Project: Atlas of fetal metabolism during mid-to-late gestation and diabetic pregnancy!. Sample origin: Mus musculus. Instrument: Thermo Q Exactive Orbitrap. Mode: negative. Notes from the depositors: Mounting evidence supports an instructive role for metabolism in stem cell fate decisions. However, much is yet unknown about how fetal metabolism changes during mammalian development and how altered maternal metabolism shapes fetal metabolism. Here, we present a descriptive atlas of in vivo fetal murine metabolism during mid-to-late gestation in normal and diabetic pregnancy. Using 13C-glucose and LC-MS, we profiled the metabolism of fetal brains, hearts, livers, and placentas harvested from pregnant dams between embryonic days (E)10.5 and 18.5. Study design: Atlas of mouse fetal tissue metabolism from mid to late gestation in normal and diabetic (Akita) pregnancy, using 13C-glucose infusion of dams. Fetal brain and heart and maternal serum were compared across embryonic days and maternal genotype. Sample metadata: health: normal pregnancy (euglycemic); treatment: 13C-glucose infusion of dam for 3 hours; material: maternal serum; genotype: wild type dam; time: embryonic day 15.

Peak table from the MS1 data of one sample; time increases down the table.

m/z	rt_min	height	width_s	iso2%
114.9325	12.01	1.7e4	75	-
218.9431	12.01	1.7e4	55	-
417.1529	12.01	1.6e4	17	-
200.9408	12.06	2.6e4	270	-
349.0296	12.06	2.6e4	31	-
194.9354	12.06	2.2e4	52	-
389.0224	12.06	2.2e4	31	-
466.9987	12.06	2.1e4	34	-
301.0641	12.06	1.4e4	34	-
293.0778	12.06	1.2e4	14	-
287.0285	12.12	3.5e4	35	-
216.9080	12.12	3.4e4	27	-
184.8948	12.12	3.0e4	71	-
356.8967	12.12	2.9e4	175	-
338.8854	12.12	1.8e4	165	-
270.9244	12.12	1.7e4	31	-
448.9884	12.12	1.4e4	31	-
374.8974	12.12	1.3e4	38	-
182.9368	12.17	1.4e5	44	-
190.9907	12.17	7.9e4	44	-
184.9335	12.17	4.5e4	65	-
94.9690	12.17	2.2e4	104	-
296.9206	12.17	2.1e4	41	-
158.9328	12.17	1.8e4	27	-
182.9919	12.23	7.3e4	61	-
191.0493	12.23	4.5e4	20	-
272.9914	12.29	1.8e4	34	-
173.0798	12.34	5.3e4	30	-
363.1725	12.34	4.2e4	34	-
319.2087	12.34	2.6e4	27	-
439.1672	12.34	1.7e4	23	-
447.1542	12.34	1.3e4	27	-
341.1904	12.40	1.7e5	34	-
183.0285	12.40	1.4e5	54	-
178.0584	12.40	1.1e5	30	-
173.1634	12.40	9.3e4	20	-
191.0889	12.40	8.0e4	30	-
211.0589	12.40	6.7e4	37	-
293.0527	12.40	6.3e4	24	-
451.0415	12.40	5.5e4	34	-
